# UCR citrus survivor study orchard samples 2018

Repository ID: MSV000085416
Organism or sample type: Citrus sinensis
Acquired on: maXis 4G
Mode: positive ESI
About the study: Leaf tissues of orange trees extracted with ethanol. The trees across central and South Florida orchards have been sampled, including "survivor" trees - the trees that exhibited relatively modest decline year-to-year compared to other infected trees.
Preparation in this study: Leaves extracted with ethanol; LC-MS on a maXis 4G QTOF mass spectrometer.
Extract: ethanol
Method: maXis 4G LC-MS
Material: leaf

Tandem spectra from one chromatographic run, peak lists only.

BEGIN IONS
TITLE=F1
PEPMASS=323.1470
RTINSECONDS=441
119.083 46
135.036 47
151.012 41
213.056 57
215.069 43
219.177 41
227.071 41
239.063 52
241.049 99
281.078 493
282.087 55
289.094 63
299.097 45
323.147 999
END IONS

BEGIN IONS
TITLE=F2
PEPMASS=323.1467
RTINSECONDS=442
119.066 46
163.037 47
183.079 67
226.096 52
239.068 63
241.052 87
253.093 59
255.063 77
275.201 46
281.078 456
285.033 49
299.091 94
300.121 43
323.147 999
END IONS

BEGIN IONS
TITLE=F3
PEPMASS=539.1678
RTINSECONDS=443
267.066 235
281.078 999
282.082 148
283.223 166
296.112 78
299.087 213
308.224 82
311.102 79
334.100 71
401.123 237
443.135 82
521.162 74
537.236 82
539.171 794
END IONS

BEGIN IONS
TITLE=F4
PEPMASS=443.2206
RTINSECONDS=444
147.119 115
165.089 107
179.074 164
201.121 162
214.134 102
217.073 110
228.044 110
280.114 219
315.189 123
327.103 143
425.198 159
441.131 104
441.206 138
443.220 999
END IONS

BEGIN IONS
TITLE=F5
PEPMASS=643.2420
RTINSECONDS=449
439.124 172
441.199 205
442.189 181
469.191 285
471.180 330
541.209 290
542.206 177
569.201 999
570.212 603
571.210 283
597.217 221
641.264 429
641.345 170
643.246 829
END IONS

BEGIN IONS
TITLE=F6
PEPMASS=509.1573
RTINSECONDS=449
123.116 134
251.070 538
255.230 427
265.086 153
267.095 82
267.124 80
269.078 170
281.078 999
282.081 150
299.089 312
312.289 409
371.121 81
507.253 89
509.161 88
END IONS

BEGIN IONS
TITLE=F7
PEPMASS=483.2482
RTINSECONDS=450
148.998 263
159.117 65
251.068 68
252.064 45
253.073 65
259.101 58
269.078 67
285.047 44
306.934 49
335.257 97
367.850 57
449.126 57
472.251 47
483.253 999
END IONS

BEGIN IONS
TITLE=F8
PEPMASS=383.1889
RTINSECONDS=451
87.078 46
116.069 80
130.098 64
158.093 57
175.119 999
176.122 79
201.051 46
229.085 52
257.079 75
313.147 277
361.193 135
361.690 61
371.100 68
383.191 564
END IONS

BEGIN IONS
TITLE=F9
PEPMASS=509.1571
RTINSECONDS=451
123.117 77
175.119 91
251.071 414
252.067 133
255.231 134
265.083 78
269.061 106
281.081 999
282.082 169
299.091 203
312.288 270
383.189 102
507.182 122
507.263 68
END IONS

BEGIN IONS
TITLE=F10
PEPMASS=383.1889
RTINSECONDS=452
112.087 28
116.068 32
130.099 116
131.128 44
157.106 23
158.092 49
175.119 999
176.123 71
243.117 29
257.081 32
313.142 110
361.192 158
361.696 59
383.189 468
END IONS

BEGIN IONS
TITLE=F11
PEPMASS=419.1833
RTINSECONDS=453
123.044 61
131.047 37
165.050 45
220.063 39
229.090 78
230.094 49
231.071 45
257.722 44
259.093 46
281.084 47
327.167 41
343.222 43
399.252 43
419.183 999
END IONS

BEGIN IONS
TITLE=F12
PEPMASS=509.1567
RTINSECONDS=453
176.993 108
195.002 75
251.066 514
265.070 88
267.093 84
269.083 63
281.078 999
282.079 233
299.088 248
313.276 67
353.268 66
383.188 128
485.242 64
507.267 411
END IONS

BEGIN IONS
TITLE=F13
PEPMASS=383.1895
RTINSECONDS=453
87.078 43
116.073 81
130.095 56
137.054 51
175.119 999
229.084 88
257.077 81
271.091 66
313.144 332
314.144 94
361.195 127
361.697 119
381.203 96
383.190 452
END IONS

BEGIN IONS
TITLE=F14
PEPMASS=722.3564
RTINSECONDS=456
199.086 112
449.198 61
475.238 65
477.194 118
537.219 65
593.245 96
607.258 163
608.261 92
610.247 98
639.283 999
640.285 315
641.292 92
676.313 454
677.317 312
END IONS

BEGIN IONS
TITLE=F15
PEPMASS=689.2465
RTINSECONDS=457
455.172 207
456.177 101
483.166 248
484.170 121
527.155 208
539.194 222
602.236 247
603.238 149
615.208 299
616.206 113
643.203 999
644.208 641
645.209 210
689.245 198
END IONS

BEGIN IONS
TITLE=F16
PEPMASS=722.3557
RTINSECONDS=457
259.098 100
477.192 124
498.223 67
499.211 74
551.230 80
593.233 90
608.262 66
610.245 144
611.278 63
639.280 999
640.285 348
641.289 111
676.312 324
677.311 273
END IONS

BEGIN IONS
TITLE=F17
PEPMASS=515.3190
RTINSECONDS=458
169.979 58
187.036 58
229.083 63
244.075 57
259.092 199
260.097 144
273.180 55
368.182 55
374.169 62
374.662 107
401.190 65
512.354 79
513.271 165
515.324 999
END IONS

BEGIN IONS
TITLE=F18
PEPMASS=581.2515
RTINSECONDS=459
189.052 47
265.085 75
284.057 96
298.070 70
310.072 121
324.084 53
325.098 87
339.113 195
340.118 999
341.121 213
349.140 59
479.181 174
480.204 40
581.251 522
END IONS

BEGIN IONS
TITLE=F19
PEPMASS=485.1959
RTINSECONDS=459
131.049 162
159.043 129
189.054 652
190.056 150
229.086 198
242.116 365
259.094 118
283.132 297
309.147 201
377.103 999
378.106 146
389.102 119
483.252 469
485.198 809
END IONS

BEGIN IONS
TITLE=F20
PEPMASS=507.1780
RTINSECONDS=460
181.088 13
251.068 83
264.100 19
265.084 879
266.088 160
266.149 20
267.092 16
281.079 113
282.082 22
322.103 15
339.296 34
395.115 14
505.229 40
507.179 999
END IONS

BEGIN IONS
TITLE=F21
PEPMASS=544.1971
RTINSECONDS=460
189.055 371
243.099 301
314.101 198
320.093 184
324.120 187
368.151 580
369.155 241
440.078 185
441.084 194
456.106 406
457.117 191
488.136 999
489.138 229
544.197 550
END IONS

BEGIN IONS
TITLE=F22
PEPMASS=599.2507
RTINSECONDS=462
221.155 103
423.214 113
439.211 97
463.217 68
465.190 60
479.248 57
483.236 61
513.255 129
555.240 94
556.236 74
557.240 490
558.247 106
597.233 332
599.252 999
END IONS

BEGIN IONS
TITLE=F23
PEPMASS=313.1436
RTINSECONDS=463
115.078 250
158.039 300
181.080 320
203.030 285
215.033 255
235.131 255
243.100 370
244.109 340
257.085 789
270.067 355
270.119 400
271.085 694
279.070 904
313.146 999
END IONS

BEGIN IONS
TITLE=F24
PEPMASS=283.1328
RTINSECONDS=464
131.049 53
177.047 42
182.071 43
189.054 140
210.069 53
211.074 46
262.075 494
263.077 67
265.061 36
271.080 999
272.077 76
274.075 35
280.085 406
281.088 36
END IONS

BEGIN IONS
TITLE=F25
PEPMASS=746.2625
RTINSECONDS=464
225.087 40
262.075 687
265.082 43
271.081 703
272.085 67
280.086 82
383.120 353
392.124 140
504.168 999
504.671 664
505.171 237
505.670 76
507.177 167
746.266 140
END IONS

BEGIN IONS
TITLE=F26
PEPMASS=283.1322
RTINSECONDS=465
81.069 63
182.070 44
183.079 47
186.058 32
189.053 62
209.060 31
210.067 35
225.088 83
262.074 494
263.070 45
271.080 999
272.081 107
273.075 41
280.085 236
END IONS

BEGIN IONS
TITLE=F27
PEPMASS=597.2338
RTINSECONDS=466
437.234 82
451.201 76
463.210 109
465.200 102
475.214 73
480.208 105
485.189 91
493.223 82
504.169 78
507.247 96
525.249 173
535.227 197
553.248 128
597.236 999
END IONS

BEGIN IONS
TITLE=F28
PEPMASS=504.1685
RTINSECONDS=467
131.048 45
159.044 24
189.055 295
190.061 21
203.070 76
229.087 34
255.101 38
262.073 24
265.083 999
266.087 133
283.134 68
485.196 264
486.199 55
504.169 50
END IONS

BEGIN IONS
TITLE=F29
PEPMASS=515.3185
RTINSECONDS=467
162.139 28
189.054 108
208.125 36
252.067 29
270.068 31
271.080 31
280.083 30
318.066 30
391.122 32
393.130 29
435.095 30
513.358 32
513.659 36
515.319 999
END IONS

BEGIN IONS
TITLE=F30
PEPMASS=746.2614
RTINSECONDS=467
262.073 177
265.084 160
271.083 131
317.066 67
383.124 202
392.127 143
486.196 59
504.168 423
504.674 165
505.174 130
505.661 83
507.175 999
508.179 199
508.237 138
END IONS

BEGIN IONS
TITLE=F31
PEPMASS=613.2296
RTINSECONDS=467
399.141 86
400.152 98
428.184 98
429.191 106
442.167 130
482.153 76
539.191 379
540.190 168
541.192 121
585.234 999
586.238 389
587.241 163
611.292 117
613.230 878
END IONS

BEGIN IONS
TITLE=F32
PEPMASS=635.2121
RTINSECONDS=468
121.099 119
159.116 122
176.944 119
203.141 119
221.153 124
229.043 119
255.119 112
277.125 105
406.127 115
465.654 110
508.181 105
531.308 105
633.375 236
635.216 999
END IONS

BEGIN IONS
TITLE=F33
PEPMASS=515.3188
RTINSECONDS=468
109.100 185
113.061 220
124.121 280
175.045 200
203.053 245
205.047 210
229.077 225
259.094 999
341.301 230
401.128 360
471.983 190
484.916 200
485.221 205
512.217 200
END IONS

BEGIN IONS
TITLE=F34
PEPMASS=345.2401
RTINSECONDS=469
81.031 404
125.057 305
147.121 268
157.017 217
163.147 408
243.171 999
244.175 305
245.092 272
270.100 198
279.103 316
284.076 279
293.099 275
343.230 235
345.241 521
END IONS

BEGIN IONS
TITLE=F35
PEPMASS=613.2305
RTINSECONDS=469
181.135 141
356.184 298
419.191 189
464.218 202
469.154 152
478.140 168
478.256 163
526.231 149
539.194 195
585.244 280
586.248 274
610.272 616
611.285 999
611.387 197
END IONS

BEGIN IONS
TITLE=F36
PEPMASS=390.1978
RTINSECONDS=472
115.115 293
119.083 271
130.098 384
135.077 307
151.074 285
175.120 801
239.068 326
347.252 999
349.136 692
350.147 256
356.086 348
359.076 483
368.201 586
390.198 571
END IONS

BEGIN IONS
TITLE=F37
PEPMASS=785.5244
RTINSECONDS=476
141.023 433
159.033 376
163.148 284
177.043 212
199.065 87
203.180 95
235.087 127
279.113 93
361.204 178
379.217 999
380.219 208
463.271 146
481.284 153
581.384 87
END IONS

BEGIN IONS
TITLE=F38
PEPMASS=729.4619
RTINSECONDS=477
141.021 411
159.034 303
163.148 188
177.045 205
199.064 201
217.076 305
235.082 195
279.110 163
319.146 134
323.148 124
361.205 402
362.206 151
379.216 999
380.223 219
END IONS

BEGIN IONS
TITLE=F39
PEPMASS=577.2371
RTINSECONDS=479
243.173 100
244.172 102
251.071 123
313.139 125
323.143 110
334.118 112
335.121 317
343.118 107
345.236 146
349.059 107
349.144 695
350.144 148
575.379 109
577.235 999
END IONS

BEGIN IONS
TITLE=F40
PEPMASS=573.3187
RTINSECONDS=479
81.031 216
125.057 225
177.049 81
243.169 244
292.211 74
343.216 96
345.239 999
346.241 96
349.142 325
411.071 93
441.101 93
481.113 113
489.166 81
537.250 107
END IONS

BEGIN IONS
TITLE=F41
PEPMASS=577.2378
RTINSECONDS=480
133.104 61
243.174 137
321.133 78
345.237 145
346.246 216
349.141 389
350.146 162
351.157 64
467.713 64
507.205 68
537.246 329
538.252 139
575.403 77
577.240 999
END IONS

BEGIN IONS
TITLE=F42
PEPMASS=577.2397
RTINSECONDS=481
81.031 130
131.055 98
133.090 101
134.108 110
314.084 103
337.116 101
345.245 185
346.246 185
349.142 809
454.706 96
509.268 108
537.258 138
538.248 110
577.243 999
END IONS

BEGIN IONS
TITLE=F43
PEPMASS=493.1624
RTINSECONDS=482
119.091 16
140.067 28
245.113 26
251.068 73
252.073 28
265.085 263
266.085 52
269.077 20
270.083 14
317.184 28
351.695 14
381.197 22
490.362 22
493.165 999
END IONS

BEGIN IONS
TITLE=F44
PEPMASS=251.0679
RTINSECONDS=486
81.070 96
83.086 114
95.087 122
118.920 169
136.931 421
164.963 161
172.932 88
180.024 101
182.972 216
191.092 117
211.066 96
211.963 101
246.988 260
251.070 999
END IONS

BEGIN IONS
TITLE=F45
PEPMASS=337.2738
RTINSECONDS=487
93.069 86
95.086 76
96.054 51
109.102 50
124.119 53
147.116 75
161.126 61
275.065 51
296.077 62
305.179 56
306.101 126
324.084 57
335.216 64
337.277 999
END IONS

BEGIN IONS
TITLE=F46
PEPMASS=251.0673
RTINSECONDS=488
79.054 119
93.073 119
101.052 94
123.040 130
136.933 170
145.056 162
154.942 105
163.146 119
181.080 94
182.969 112
195.058 108
197.081 133
215.125 130
251.067 999
END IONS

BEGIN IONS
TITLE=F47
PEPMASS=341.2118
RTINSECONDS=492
81.029 22
123.041 150
141.054 37
143.086 20
173.021 48
175.041 24
193.091 24
227.068 19
245.144 31
252.106 23
279.060 21
307.088 23
339.166 30
341.212 999
END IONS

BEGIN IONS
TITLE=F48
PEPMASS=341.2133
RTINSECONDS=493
105.020 34
123.042 221
172.022 32
173.023 90
202.166 26
203.179 26
234.905 33
281.079 48
310.085 35
312.070 33
316.046 27
316.109 28
331.053 29
341.212 999
END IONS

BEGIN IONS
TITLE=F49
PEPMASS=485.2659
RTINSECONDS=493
148.997 75
189.055 101
201.058 21
227.071 25
229.083 40
243.107 31
259.095 75
283.123 22
309.148 31
337.276 49
363.085 24
377.265 33
467.250 21
485.266 999
END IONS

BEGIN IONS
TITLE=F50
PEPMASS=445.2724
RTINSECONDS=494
89.060 107
97.105 74
133.090 86
155.011 505
177.114 107
183.042 999
184.041 101
263.236 109
330.111 104
351.196 79
424.147 86
430.310 84
443.283 248
443.344 122
END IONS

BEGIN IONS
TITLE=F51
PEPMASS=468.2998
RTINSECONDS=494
89.058 74
95.088 78
177.112 81
184.046 68
185.048 87
229.088 95
243.096 67
321.071 66
337.276 64
373.209 77
436.129 63
443.349 69
465.293 209
468.300 999
END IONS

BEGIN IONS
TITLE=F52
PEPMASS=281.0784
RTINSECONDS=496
81.070 77
133.041 162
135.078 103
136.934 95
165.131 195
175.039 121
179.188 110
193.119 173
195.097 73
221.116 132
229.059 95
253.254 121
272.718 84
281.080 999
END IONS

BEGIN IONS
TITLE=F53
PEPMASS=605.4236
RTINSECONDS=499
81.030 20
259.103 12
281.081 29
345.242 76
346.247 14
349.141 85
350.145 16
365.135 94
366.137 17
483.175 21
505.163 63
506.168 20
521.263 12
605.424 999
END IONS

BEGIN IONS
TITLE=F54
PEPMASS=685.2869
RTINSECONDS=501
493.222 263
516.221 238
545.250 166
563.231 325
564.233 196
573.238 200
591.264 381
592.263 289
623.288 337
624.291 303
637.269 450
638.266 219
683.305 820
685.283 999
END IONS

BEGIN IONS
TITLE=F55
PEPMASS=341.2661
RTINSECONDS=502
139.110 41
169.035 39
183.071 45
210.094 55
211.068 52
242.120 44
250.073 42
255.104 46
259.103 42
277.224 43
311.082 42
313.072 63
339.215 41
341.264 999
END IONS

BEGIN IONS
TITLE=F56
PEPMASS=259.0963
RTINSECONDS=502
189.055 45
201.052 33
202.023 14
205.048 45
213.054 15
217.050 52
217.086 15
227.070 77
228.074 12
229.050 200
230.052 34
243.066 25
244.072 38
259.097 999
END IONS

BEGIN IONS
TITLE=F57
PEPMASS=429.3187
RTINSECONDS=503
90.975 105
142.064 100
173.134 100
273.070 145
281.076 119
307.167 134
333.066 122
349.165 138
366.996 95
369.188 112
374.223 114
378.835 119
384.354 100
429.320 999
END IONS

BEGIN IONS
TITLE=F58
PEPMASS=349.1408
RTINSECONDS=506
97.063 49
115.958 55
123.042 54
123.082 74
167.085 52
181.062 44
181.102 45
221.197 54
229.093 42
243.065 59
245.084 40
256.047 52
301.153 44
349.142 999
END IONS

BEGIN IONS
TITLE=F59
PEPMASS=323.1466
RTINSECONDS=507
123.116 25
211.074 25
219.174 26
239.070 35
255.066 44
271.101 51
281.079 326
282.084 42
285.114 40
297.115 56
299.091 88
321.158 35
321.244 63
323.148 999
END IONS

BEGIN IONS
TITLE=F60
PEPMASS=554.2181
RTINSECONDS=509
280.060 130
283.049 40
285.056 49
292.101 50
293.069 44
295.086 54
296.091 48
308.050 76
310.105 512
322.065 51
338.103 559
339.101 128
551.268 52
554.217 999
END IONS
